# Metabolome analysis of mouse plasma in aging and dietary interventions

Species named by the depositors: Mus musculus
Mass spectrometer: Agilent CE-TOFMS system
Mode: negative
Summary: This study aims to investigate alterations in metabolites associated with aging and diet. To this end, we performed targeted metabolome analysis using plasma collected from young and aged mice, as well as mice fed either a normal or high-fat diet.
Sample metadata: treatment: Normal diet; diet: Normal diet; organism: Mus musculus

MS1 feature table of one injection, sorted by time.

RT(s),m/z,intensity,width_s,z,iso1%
1363,58.856,4.1e3,3,-,-
1363,120.562,4.0e3,10,-,-
1363,118.324,2.2e3,9,-,-
1363,118.350,2.0e3,7,-,-
1363,118.009,1.9e3,5,-,-
1363,60.329,5.1e3,5,-,-
1363,60.958,2.5e3,5,-,-
1363,61.678,1.6e3,6,-,-
1365,121.304,2.2e3,9,-,-
1365,121.137,3.1e3,3,-,-
1365,134.044,2.5e3,43,-,-
1366,122.042,2.7e3,8,-,-
1367,59.983,1.3e4,6,-,-
1367,94.015,3.5e3,5,-,-
1367,92.133,8.2e3,4,-,-
1367,123.993,2.0e3,7,-,-
1367,194.983,1.6e3,7,-,-
1368,120.843,2.9e3,6,-,-
1369,118.983,1.7e3,5,-,-
1369,92.537,1.5e3,8,-,-
1370,60.284,5.6e3,5,-,-
1370,60.818,2.8e3,7,-,-
1371,119.746,1.1e4,6,-,-
1371,58.896,4.1e3,4,-,-
1373,58.678,4.0e3,6,-,-
1373,61.090,3.1e3,4,-,-
1373,121.914,1.5e3,4,-,-
1374,155.004,1.5e3,98,-,-
1375,120.567,4.2e3,3,-,-
1375,118.755,1.7e3,5,-,-
1377,61.537,1.7e3,6,-,-
1377,194.989,1.5e3,14,-,-
1377,118.870,1.7e3,5,-,-
1378,120.715,3.3e3,4,-,-
1378,118.844,1.7e3,4,-,-
1379,61.227,2.4e3,11,-,-
1379,682.019,2.0e3,11,-,-
1379,61.554,1.7e3,3,-,-
1380,59.608,1.6e4,5,-,-
1380,60.736,3.1e3,6,-,-
